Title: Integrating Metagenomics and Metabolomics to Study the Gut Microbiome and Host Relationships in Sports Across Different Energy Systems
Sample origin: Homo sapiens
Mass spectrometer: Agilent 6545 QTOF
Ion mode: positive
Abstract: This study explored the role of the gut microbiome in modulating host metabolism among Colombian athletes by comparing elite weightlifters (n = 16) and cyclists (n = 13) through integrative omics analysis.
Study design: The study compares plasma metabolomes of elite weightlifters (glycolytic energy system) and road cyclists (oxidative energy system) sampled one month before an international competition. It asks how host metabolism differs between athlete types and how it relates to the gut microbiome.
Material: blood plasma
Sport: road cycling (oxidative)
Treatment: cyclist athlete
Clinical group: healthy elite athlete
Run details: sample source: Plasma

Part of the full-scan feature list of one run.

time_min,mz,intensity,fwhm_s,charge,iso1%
17.47,775.603,4.0e3,100,1,41
17.47,822.755,3.4e3,44,1,60
17.47,824.649,2.7e3,162,-,-
17.47,839.277,2.7e3,50,-,-
17.47,748.588,2.0e3,11,-,-
17.47,804.708,1.6e3,6,-,-
17.49,971.745,3.7e3,55,-,-
17.49,600.469,2.9e3,28,-,-
17.49,877.805,2.5e3,25,-,-
17.49,533.451,1.9e3,6,-,-
17.49,866.530,1.7e3,18,-,-
17.51,429.089,6.3e3,43,-,-
17.51,447.346,3.5e3,25,-,-
17.51,538.399,2.2e3,9,-,-
17.51,726.544,2.1e3,6,-,-
17.52,296.296,8.1e3,5,-,-
17.52,97.101,7.6e3,5,-,-
17.52,69.070,6.9e3,5,-,-
17.52,121.101,6.2e3,6,-,-
17.52,1000.791,5.6e3,5,1,82
17.52,111.117,5.1e3,4,-,-
17.52,139.112,4.6e3,8,-,-
17.52,107.086,4.4e3,6,-,-
17.52,360.324,4.1e3,5,-,-
17.52,123.117,3.7e3,7,-,-
17.52,55.055,3.3e3,5,-,-
17.52,212.237,2.8e3,27,-,-
17.52,686.440,2.4e3,4,-,-
17.52,121.040,2.1e3,9,-,-
17.52,445.120,2.1e3,4,-,-
17.52,869.298,1.7e3,15,-,-
17.52,372.102,1.7e3,4,-,-
17.54,170.154,8.3e3,6,-,-
17.54,100.076,7.9e3,5,-,-
17.54,109.101,7.6e3,5,-,-
17.54,135.117,6.3e3,5,-,-
17.54,57.070,6.0e3,6,-,-
17.54,111.081,5.5e3,4,-,-
17.54,149.132,5.5e3,5,-,-
17.54,431.353,4.9e3,7,-,-
17.54,682.635,3.9e3,13,1,57
17.54,95.086,3.8e3,7,-,-
17.54,656.514,3.1e3,12,-,-
17.54,265.253,2.5e3,11,-,-
17.54,679.431,2.1e3,9,-,-
17.54,863.789,1.9e3,16,-,-
17.55,398.343,4.5e3,10,-,-
17.55,228.269,3.7e3,93,-,-
17.55,865.526,2.1e3,17,-,-
17.55,441.299,2.1e3,4,-,-
17.55,777.573,2.0e3,16,-,-
17.55,700.601,1.7e3,7,-,-
17.55,431.391,1.6e3,5,-,-
17.57,298.381,2.3e3,50,-,-
17.57,740.676,2.0e3,10,-,-
17.59,905.481,8.2e3,20,-,-
17.59,864.488,3.3e3,25,-,-
17.59,817.626,2.1e3,6,-,-
17.59,580.124,2.1e3,13,-,-
17.59,924.482,2.0e3,15,-,-
17.59,859.604,2.0e3,14,-,-
17.59,803.567,1.7e3,10,-,-
17.60,798.600,7.1e3,41,-,-
17.60,798.632,4.7e3,30,-,-
17.60,752.563,3.4e3,37,-,-
17.60,921.458,3.0e3,37,-,-
17.60,776.568,2.4e3,7,-,-
17.60,369.123,2.3e3,8,-,-
17.60,876.682,1.5e3,5,-,-
17.62,347.177,5.6e3,4,-,-
17.62,850.557,2.4e3,19,-,-
17.62,755.572,2.3e3,14,-,-
17.62,627.536,1.9e3,21,-,-
17.62,710.541,1.8e3,6,-,-
17.62,775.641,1.8e3,13,-,-
17.62,107.049,1.7e3,9,-,-
17.62,177.112,1.4e3,7,-,-
17.64,972.467,3.4e3,23,1,61
17.64,752.521,2.4e3,30,-,-
17.64,774.653,2.4e3,7,-,-
17.64,765.529,2.2e3,16,-,-
17.64,753.581,1.7e3,12,-,-
17.64,848.650,1.7e3,24,-,-
17.64,135.044,1.6e3,10,-,-
17.65,824.608,3.1e3,104,-,-
17.65,748.530,2.6e3,60,-,-
17.65,800.669,2.2e3,16,-,-
17.65,860.614,2.1e3,20,-,-
17.65,740.523,1.8e3,13,-,-
17.67,754.571,3.7e3,34,-,-
17.67,778.574,3.5e3,23,-,-
17.67,184.088,3.0e3,7,-,-
17.67,716.559,2.1e3,21,-,-
17.67,828.607,1.9e3,22,-,-
17.67,794.060,1.9e3,15,-,-
17.67,793.052,1.9e3,15,-,-
17.69,711.543,4.2e3,42,-,-
17.69,849.548,2.4e3,36,-,-
17.69,776.582,2.2e3,7,-,-
17.69,704.516,2.1e3,10,-,-
